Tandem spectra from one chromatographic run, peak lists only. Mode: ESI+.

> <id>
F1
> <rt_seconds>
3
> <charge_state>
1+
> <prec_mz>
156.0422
mz[72.9374] = 0.319
mz[74.0968] = 0.082
mz[90.9478] = 0.091
mz[113.9638] = 0.331
mz[119.1460] = 0.057
mz[130.0621] = 0.093
mz[131.9741] = 0.087
mz[156.0421] = 1.000

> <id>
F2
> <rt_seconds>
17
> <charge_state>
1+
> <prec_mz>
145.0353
mz[59.9410] = 0.029
mz[84.9598] = 0.141
mz[97.0075] = 0.048
mz[100.9438] = 0.032
mz[116.9663] = 0.058
mz[121.9662] = 0.073
mz[122.0194] = 1.000
mz[130.9814] = 0.234

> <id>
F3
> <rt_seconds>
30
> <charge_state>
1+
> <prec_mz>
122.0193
mz[60.9869] = 0.014
mz[62.9295] = 0.018
mz[72.9375] = 0.183
mz[78.9970] = 0.027
mz[80.9453] = 0.017
mz[90.9476] = 0.057
mz[97.0076] = 0.203
mz[99.0035] = 0.021
mz[104.0080] = 0.018
mz[116.9661] = 0.123
mz[122.0193] = 1.000

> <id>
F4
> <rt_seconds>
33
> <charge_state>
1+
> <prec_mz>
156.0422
mz[68.9274] = 0.044
mz[72.9376] = 0.226
mz[74.0968] = 0.265
mz[83.9303] = 0.055
mz[90.9478] = 0.096
mz[104.9557] = 0.051
mz[113.9640] = 0.224
mz[130.0625] = 0.084
mz[131.9748] = 0.090
mz[156.0420] = 1.000

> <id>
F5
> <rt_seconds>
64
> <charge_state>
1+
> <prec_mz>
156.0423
mz[51.9606] = 0.039
mz[72.9376] = 0.259
mz[74.0968] = 0.210
mz[90.9480] = 0.052
mz[103.1036] = 0.044
mz[113.9640] = 0.296
mz[131.9739] = 0.065
mz[156.0424] = 1.000

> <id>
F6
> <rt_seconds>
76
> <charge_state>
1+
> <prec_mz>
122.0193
mz[65.8992] = 0.014
mz[66.9818] = 0.012
mz[72.9375] = 0.141
mz[78.9974] = 0.021
mz[80.9453] = 0.030
mz[82.9315] = 0.013
mz[90.9478] = 0.056
mz[96.9861] = 0.012
mz[97.0077] = 0.237
mz[99.0031] = 0.022
mz[104.0086] = 0.014
mz[116.9661] = 0.110
mz[122.0193] = 1.000

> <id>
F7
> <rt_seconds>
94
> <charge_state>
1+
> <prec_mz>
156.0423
mz[72.9374] = 0.272
mz[74.0968] = 0.110
mz[90.9483] = 0.071
mz[113.9639] = 0.237
mz[130.0626] = 0.061
mz[131.9744] = 0.062
mz[132.9590] = 0.056
mz[156.0422] = 1.000

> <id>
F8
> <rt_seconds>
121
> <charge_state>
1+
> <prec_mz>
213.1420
mz[56.0033] = 0.051
mz[60.0019] = 0.064
mz[83.8771] = 0.058
mz[129.0479] = 0.299
mz[131.0276] = 0.088
mz[145.0430] = 0.284
mz[195.1315] = 0.264
mz[213.1420] = 1.000

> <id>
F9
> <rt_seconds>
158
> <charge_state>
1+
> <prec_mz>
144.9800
mz[62.9295] = 0.205
mz[103.9557] = 0.140
mz[121.9662] = 1.000
mz[144.9821] = 0.028

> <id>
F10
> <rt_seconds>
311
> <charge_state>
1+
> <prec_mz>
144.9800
mz[50.9636] = 0.036
mz[56.9874] = 0.037
mz[62.9296] = 0.195
mz[69.9770] = 0.041
mz[103.9556] = 0.208
mz[121.9662] = 1.000

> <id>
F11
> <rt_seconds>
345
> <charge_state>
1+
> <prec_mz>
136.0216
mz[63.0431] = 0.015
mz[68.0500] = 0.016
mz[94.0652] = 0.040
mz[109.0766] = 0.082
mz[136.0217] = 1.000

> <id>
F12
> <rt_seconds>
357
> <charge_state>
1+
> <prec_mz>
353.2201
mz[59.0051] = 0.059
mz[124.0870] = 0.165
mz[148.0870] = 0.120
mz[230.1405] = 1.000

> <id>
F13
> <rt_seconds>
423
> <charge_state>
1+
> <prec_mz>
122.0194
mz[55.9349] = 0.017
mz[60.9870] = 0.017
mz[62.9294] = 0.040
mz[72.9375] = 0.200
mz[78.9973] = 0.023
mz[80.9454] = 0.016
mz[90.9478] = 0.081
mz[97.0078] = 0.221
mz[99.0033] = 0.018
mz[99.9484] = 0.015
mz[104.0086] = 0.025
mz[113.9638] = 0.021
mz[116.9666] = 0.074
mz[122.0194] = 1.000

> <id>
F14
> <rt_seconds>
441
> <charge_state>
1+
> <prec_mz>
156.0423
mz[72.9375] = 0.316
mz[74.0968] = 0.220
mz[83.9298] = 0.046
mz[90.9476] = 0.052
mz[113.9636] = 0.390
mz[114.9650] = 0.054
mz[130.0638] = 0.080
mz[131.9752] = 0.094
mz[156.0424] = 1.000

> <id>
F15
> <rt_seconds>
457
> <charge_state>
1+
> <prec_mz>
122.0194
mz[55.9350] = 0.014
mz[60.9870] = 0.015
mz[62.9295] = 0.055
mz[72.9375] = 0.241
mz[78.9973] = 0.027
mz[80.9452] = 0.020
mz[83.0157] = 0.012
mz[90.9479] = 0.070
mz[97.0077] = 0.277
mz[99.0034] = 0.030
mz[104.0089] = 0.017
mz[113.9639] = 0.016
mz[116.9662] = 0.129
mz[122.0194] = 1.000

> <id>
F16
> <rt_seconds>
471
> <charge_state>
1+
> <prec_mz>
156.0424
mz[56.0440] = 0.053
mz[56.9652] = 0.044
mz[59.0335] = 0.043
mz[64.0002] = 0.053
mz[72.9376] = 0.289
mz[74.0969] = 0.115
mz[90.9478] = 0.095
mz[113.9640] = 0.294
mz[130.0633] = 0.093
mz[131.9749] = 0.115
mz[156.0425] = 1.000

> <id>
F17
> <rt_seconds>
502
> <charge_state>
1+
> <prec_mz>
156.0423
mz[58.9552] = 0.038
mz[72.9375] = 0.241
mz[74.0968] = 0.095
mz[84.9495] = 0.040
mz[113.9640] = 0.196
mz[114.9668] = 0.070
mz[156.0424] = 1.000

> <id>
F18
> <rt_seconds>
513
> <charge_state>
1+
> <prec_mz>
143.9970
mz[68.0111] = 0.024
mz[84.9599] = 1.000
mz[97.0078] = 0.036
mz[102.9704] = 0.195
mz[120.0237] = 0.077
mz[120.9808] = 0.065
mz[121.9666] = 0.051
mz[122.0196] = 0.373

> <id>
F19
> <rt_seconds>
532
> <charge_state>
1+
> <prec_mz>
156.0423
mz[72.9374] = 0.297
mz[74.0967] = 0.197
mz[113.9638] = 0.311
mz[130.0631] = 0.073
mz[131.9740] = 0.077
mz[156.0421] = 1.000

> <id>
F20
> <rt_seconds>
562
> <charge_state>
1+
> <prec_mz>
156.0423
mz[72.9375] = 0.230
mz[73.9379] = 0.047
mz[74.0968] = 0.197
mz[81.8832] = 0.042
mz[90.9478] = 0.047
mz[110.8414] = 0.044
mz[113.9639] = 0.220
mz[156.0423] = 1.000

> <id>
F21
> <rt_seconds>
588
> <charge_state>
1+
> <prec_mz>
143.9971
mz[84.9599] = 1.000
mz[97.0077] = 0.053
mz[102.9703] = 0.193
mz[120.0237] = 0.133
mz[120.9809] = 0.126
mz[121.9662] = 0.034
mz[122.0193] = 0.434

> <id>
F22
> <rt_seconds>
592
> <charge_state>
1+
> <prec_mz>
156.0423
mz[72.9376] = 0.443
mz[74.0967] = 0.089
mz[90.9479] = 0.081
mz[91.9493] = 0.045
mz[113.9638] = 0.424
mz[123.1086] = 0.047
mz[131.9742] = 0.223
mz[156.0424] = 1.000

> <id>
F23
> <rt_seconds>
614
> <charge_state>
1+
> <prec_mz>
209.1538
mz[57.0704] = 0.107
mz[90.9770] = 0.060
mz[117.9599] = 0.298
mz[135.9703] = 0.086
mz[209.1538] = 1.000

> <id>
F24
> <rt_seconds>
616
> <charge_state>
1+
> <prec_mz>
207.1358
mz[49.9992] = 0.043
mz[115.9642] = 1.000
mz[133.9751] = 0.303
mz[160.8487] = 0.065
mz[165.1140] = 0.142
mz[184.0014] = 0.093
mz[207.1370] = 0.469

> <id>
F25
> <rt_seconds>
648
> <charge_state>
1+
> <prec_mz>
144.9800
mz[59.9864] = 0.019
mz[62.9295] = 0.250
mz[103.9557] = 0.132
mz[104.9812] = 0.025
mz[121.9662] = 1.000
mz[144.9823] = 0.028

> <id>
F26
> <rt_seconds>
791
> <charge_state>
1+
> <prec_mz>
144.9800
mz[50.4608] = 0.031
mz[50.8885] = 0.033
mz[53.8561] = 0.028
mz[56.5198] = 0.033
mz[57.2398] = 0.041
mz[62.9295] = 0.212
mz[66.2947] = 0.040
mz[70.6723] = 0.032
mz[103.9557] = 0.191
mz[121.9663] = 1.000
mz[131.3862] = 0.041

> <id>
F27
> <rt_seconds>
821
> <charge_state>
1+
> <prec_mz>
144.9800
mz[52.0506] = 0.013
mz[62.9296] = 0.154
mz[103.9559] = 0.161
mz[121.9664] = 1.000

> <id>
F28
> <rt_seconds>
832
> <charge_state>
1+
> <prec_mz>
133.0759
mz[62.9295] = 0.112
mz[64.9277] = 1.000
mz[82.9380] = 0.020
mz[92.0494] = 0.016
mz[93.0448] = 0.038
mz[105.9538] = 0.113
mz[110.0603] = 0.066
mz[111.0553] = 0.018
mz[121.9663] = 0.016
mz[122.9700] = 0.048
mz[123.9645] = 0.890
mz[133.0762] = 0.220

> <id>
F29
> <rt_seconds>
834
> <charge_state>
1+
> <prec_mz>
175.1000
mz[82.0099] = 0.024
mz[92.9004] = 0.144
mz[107.9347] = 0.025
mz[133.9269] = 0.180
mz[134.0716] = 0.032
mz[148.0872] = 0.033
mz[151.9389] = 0.522
mz[158.0712] = 0.040
mz[169.9497] = 0.049
mz[175.0982] = 1.000

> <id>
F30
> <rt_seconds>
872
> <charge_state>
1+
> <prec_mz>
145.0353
mz[62.9294] = 0.076
mz[78.9971] = 0.011
mz[84.9598] = 0.132
mz[97.0077] = 0.073
mz[102.9704] = 0.016
mz[103.9557] = 0.056
mz[104.0086] = 0.014
mz[121.9663] = 0.463
mz[122.0193] = 1.000
mz[140.0299] = 0.063
mz[145.0356] = 0.016

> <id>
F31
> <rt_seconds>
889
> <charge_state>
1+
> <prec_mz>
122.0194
mz[55.9350] = 0.033
mz[62.9294] = 0.022
mz[72.9375] = 0.399
mz[78.9974] = 0.048
mz[80.9453] = 0.036
mz[90.9478] = 0.188
mz[97.0077] = 0.229
mz[99.0035] = 0.021
mz[104.0087] = 0.045
mz[108.9581] = 0.018
mz[113.9641] = 0.051
mz[116.9665] = 0.101
mz[120.0238] = 0.014
mz[122.0194] = 1.000

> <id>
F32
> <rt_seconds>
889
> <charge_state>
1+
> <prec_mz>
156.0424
mz[60.0204] = 0.036
mz[72.9375] = 0.639
mz[74.0968] = 0.253
mz[83.9300] = 0.070
mz[90.9476] = 0.095
mz[113.9639] = 0.708
mz[114.9660] = 0.064
mz[115.9639] = 0.080
mz[130.0627] = 0.048
mz[131.9739] = 0.305
mz[132.9591] = 0.077
mz[142.9675] = 0.104
mz[156.0425] = 1.000

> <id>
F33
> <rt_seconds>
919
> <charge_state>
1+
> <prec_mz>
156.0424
mz[72.9338] = 0.038
mz[72.9375] = 0.297
mz[74.0968] = 0.234
mz[90.9481] = 0.047
mz[113.9637] = 0.522
mz[114.9673] = 0.055
mz[115.9645] = 0.055
mz[130.0630] = 0.050
mz[131.9743] = 0.102
mz[156.0422] = 1.000

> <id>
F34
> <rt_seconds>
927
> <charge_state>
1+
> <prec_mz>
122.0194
mz[60.9869] = 0.016
mz[61.8865] = 0.012
mz[62.9296] = 0.017
mz[72.9375] = 0.130
mz[78.9973] = 0.060
mz[80.9454] = 0.014
mz[84.9604] = 0.011
mz[90.9478] = 0.077
mz[97.0077] = 0.275
mz[99.0034] = 0.024
mz[104.0088] = 0.015
mz[113.9638] = 0.019
mz[116.9662] = 0.082
mz[122.0194] = 1.000

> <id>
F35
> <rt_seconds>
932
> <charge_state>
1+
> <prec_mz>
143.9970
mz[67.0830] = 0.021
mz[73.0573] = 0.023
mz[84.9599] = 1.000
mz[97.0076] = 0.051
mz[101.0164] = 0.027
mz[102.9700] = 0.181
mz[119.0441] = 0.025
mz[120.0236] = 0.118
mz[120.9811] = 0.035
mz[122.0194] = 0.398

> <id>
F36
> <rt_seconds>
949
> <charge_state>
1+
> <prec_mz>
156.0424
mz[72.9374] = 0.267
mz[74.0968] = 0.179
mz[90.9478] = 0.071
mz[113.9639] = 0.274
mz[115.9642] = 0.074
mz[130.0637] = 0.052
mz[131.9741] = 0.096
mz[150.0332] = 0.046
mz[156.0425] = 1.000

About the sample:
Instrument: Q Exactive
Method: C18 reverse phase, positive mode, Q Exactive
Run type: blank
Dataset: ONR Primary - Stool
